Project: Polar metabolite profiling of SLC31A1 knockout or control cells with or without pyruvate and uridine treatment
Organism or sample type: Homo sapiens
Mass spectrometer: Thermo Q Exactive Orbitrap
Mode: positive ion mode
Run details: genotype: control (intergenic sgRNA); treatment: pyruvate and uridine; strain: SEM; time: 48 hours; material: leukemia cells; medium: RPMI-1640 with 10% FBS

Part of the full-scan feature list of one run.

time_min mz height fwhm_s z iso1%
17.97 111.055 3.1e5 28 - -
17.97 234.901 3.1e5 26 - -
17.97 274.890 2.9e5 29 - -
17.97 697.315 2.5e5 20 - -
17.97 234.820 2.4e5 22 - -
17.97 274.787 2.0e5 31 - -
17.97 317.915 1.6e5 25 - -
17.97 835.752 1.3e5 15 - -
17.97 559.853 1.1e5 12 - -
17.99 594.802 3.7e5 22 - -
17.99 340.863 3.1e5 23 - -
17.99 659.774 3.1e5 23 - -
17.99 601.845 2.9e5 23 - -
17.99 907.271 2.3e5 28 - -
17.99 876.269 2.2e5 21 - -
17.99 976.659 2.2e5 28 - -
17.99 170.096 1.7e5 13 - -
17.99 750.796 1.3e5 12 - -
17.99 100.752 1.0e5 9 - -
18.02 656.798 3.9e5 19 - -
18.04 194.118 1.1e5 122 - -
18.07 128.971 1.7e5 9 - -
18.07 249.965 1.7e5 19 - -
18.07 101.060 1.3e5 7 - -
18.07 141.139 1.2e5 120 - -
18.07 186.944 1.1e5 19 - -
18.09 312.907 9.6e4 13 - -
18.12 327.007 9.8e4 114 - -
18.12 418.869 8.4e4 9 - -
18.14 234.934 1.4e5 7 - -
18.14 171.138 9.6e4 116 - -
18.14 112.039 8.7e4 27 - -
18.17 88.076 3.4e5 121 - -
18.17 130.050 1.2e5 117 - -
18.17 147.168 1.1e5 91 - -
18.17 235.015 1.0e5 12 - -
18.17 169.005 4.5e4 7 - -
18.19 180.964 2.6e5 50 - -
18.19 714.761 2.2e5 10 - -
18.19 484.894 1.8e5 10 - -
18.19 123.055 1.7e5 117 - -
18.19 900.761 1.7e5 12 - -
18.19 72.081 1.6e5 119 - -
18.19 736.744 1.4e5 12 - -
18.19 776.759 1.3e5 10 - -
18.19 143.154 1.0e5 7 - -
18.19 714.734 8.9e4 7 - -
18.22 608.802 3.0e5 13 - -
18.22 630.780 2.3e5 13 - -
18.22 838.756 2.3e5 10 - -
18.22 754.776 2.0e5 12 - -
18.22 436.839 1.8e5 13 - -
18.22 922.745 1.4e5 10 - -
18.22 794.798 1.0e5 10 - -
18.22 704.800 1.0e5 6 - -
18.22 820.726 9.3e4 15 - -
18.22 944.720 9.3e4 9 - -
18.22 112.112 7.3e4 32 - -
18.22 270.900 6.6e4 12 - -
18.22 144.138 6.1e4 111 - -
18.22 178.123 5.4e4 108 - -
18.22 90.055 5.0e4 97 - -
18.22 81.045 4.4e4 103 - -
18.22 160.060 4.1e4 64 - -
18.24 564.836 4.0e5 13 - -
18.24 586.818 4.0e5 13 - -
18.24 396.872 3.8e5 18 - -
18.24 648.817 3.4e5 15 - -
18.24 546.803 3.3e5 13 - -
18.24 692.778 3.0e5 16 - -
18.24 608.776 2.5e5 13 - -
18.24 732.799 2.3e5 15 - -
18.24 710.815 1.8e5 9 - -
18.24 984.743 1.5e5 12 - -
18.24 420.853 5.9e4 15 - -
18.24 504.812 5.0e4 6 - -
18.24 261.130 4.6e4 12 - -
18.24 452.320 4.6e4 30 - -
18.27 524.820 3.9e5 13 - -
18.27 670.800 3.7e5 12 - -
18.27 330.876 2.7e5 15 - -
18.27 674.741 2.1e5 15 - -
18.27 816.780 1.9e5 10 - -
18.27 652.763 1.8e5 13 - -
18.27 626.834 1.6e5 18 - -
18.27 228.195 1.2e5 111 - -
18.27 144.982 1.0e5 111 - -
18.27 226.910 7.0e4 17 - -
18.27 212.212 6.4e4 110 - -
18.27 146.081 6.2e4 111 - -
18.27 452.814 6.1e4 12 - -
18.27 332.893 5.6e4 12 - -
18.27 399.248 5.1e4 105 - -
18.29 686.770 1.8e5 18 - -
18.29 708.753 1.5e5 14 - -
18.29 770.750 1.4e5 11 - -
18.29 854.731 1.2e5 12 - -
18.29 624.746 1.0e5 12 - -
18.29 144.917 8.4e4 11 - -
18.29 938.718 7.9e4 16 - -
18.29 420.317 7.7e4 108 - -
18.29 814.718 6.8e4 12 - -
18.32 186.918 3.8e5 21 - -
18.32 496.830 3.1e5 21 - -
18.32 584.756 2.9e5 12 - -
18.32 144.921 2.9e5 12 - -
18.32 558.828 2.6e5 20 - -
18.32 144.933 2.5e5 21 - -
18.32 518.811 2.0e5 18 - -
18.32 624.771 1.6e5 17 - -
18.32 562.773 1.4e5 18 - -
18.32 730.737 1.4e5 11 - -
18.32 144.973 1.3e5 10 - -
18.32 690.716 1.3e5 8 - -
18.32 832.754 1.0e5 13 - -
18.32 346.849 9.2e4 21 - -
18.32 336.871 8.9e4 18 - -
18.32 792.733 7.6e4 9 - -
18.32 144.937 6.6e4 20 - -
18.32 314.889 5.0e4 24 - -
18.34 518.786 3.3e5 14 - -
18.34 664.792 2.0e5 14 - -
18.34 540.794 1.9e5 14 - -
18.34 414.819 1.6e5 15 - -
18.34 668.738 1.4e5 14 - -
18.34 160.894 1.3e5 8 - -
18.34 374.891 9.2e4 18 - -
18.34 642.808 7.8e4 21 - -
18.34 870.707 7.7e4 12 - -
18.34 916.736 7.6e4 15 - -
18.34 154.044 7.0e4 110 - -
18.34 536.758 6.0e4 24 - -
18.34 498.828 5.7e4 14 - -
18.34 250.051 5.4e4 12 - -
18.34 330.863 4.8e4 21 - -
18.34 114.055 4.6e4 44 - -
18.34 604.793 4.1e4 9 - -
18.34 124.039 3.9e4 27 - -
18.34 602.729 3.7e4 29 - -
18.37 434.828 3.6e5 20 - -
18.37 580.810 2.8e5 15 - -
18.37 456.811 2.8e5 23 - -
18.37 602.793 1.6e5 20 - -
18.37 534.760 1.6e5 24 - -
18.37 748.768 1.4e5 15 - -
18.37 284.875 1.4e5 18 - -
18.37 680.762 1.4e5 21 - -
18.37 203.223 1.3e5 113 - -
18.37 646.754 1.3e5 15 - -
18.37 640.746 1.3e5 21 - -
18.37 662.729 1.2e5 18 - -
18.37 702.745 1.2e5 24 - -
18.37 480.791 1.1e5 14 - -
18.37 848.724 9.5e4 9 - -
18.37 786.726 9.0e4 9 - -
18.37 746.711 8.4e4 24 - -
18.37 122.945 7.4e4 20 - -
18.37 726.790 6.8e4 14 - -
18.37 752.714 6.2e4 26 - -
18.37 436.826 6.1e4 14 - -
18.37 166.097 5.9e4 105 - -
18.37 390.865 5.2e4 17 - -
18.37 474.782 4.8e4 17 - -
18.37 202.918 4.7e4 27 - -
18.37 158.081 4.3e4 32 - -
18.37 458.809 4.3e4 14 - -
18.37 126.128 3.9e4 30 - -
18.37 116.071 3.8e4 54 - -
18.37 161.165 3.4e4 104 - -
18.37 642.719 3.4e4 26 - -
18.37 144.908 3.2e4 8 - -
18.37 784.663 2.9e4 20 - -
18.39 328.865 3.5e5 21 - -
18.39 512.804 1.7e5 20 - -
18.39 600.730 1.6e5 21 - -
18.39 534.785 1.5e5 20 - -
18.39 428.819 1.5e5 20 - -
18.39 290.910 1.2e5 24 - -
18.39 352.844 1.1e5 18 - -
18.39 578.748 1.1e5 21 - -
18.39 144.881 1.0e5 27 - -
18.39 618.763 9.8e4 21 - -
18.39 724.728 8.6e4 24 - -
18.39 556.765 8.3e4 21 - -
18.39 138.919 6.3e4 26 - -
18.39 446.766 6.2e4 17 - -
18.39 139.050 5.5e4 101 - -
18.39 932.712 5.0e4 14 - -
18.39 313.143 4.7e4 63 - -
18.39 514.802 3.5e4 14 - -
18.39 246.881 3.4e4 18 - -
18.39 163.075 3.3e4 102 - -
18.42 494.767 3.7e5 21 - -
18.42 144.922 2.8e5 26 - -
18.42 324.829 2.4e5 18 - -
18.42 244.883 2.3e5 18 - -
18.42 412.846 2.3e5 21 - -
18.42 574.802 1.7e5 18 - -
18.42 390.800 1.6e5 18 - -
18.42 472.785 1.6e5 23 - -
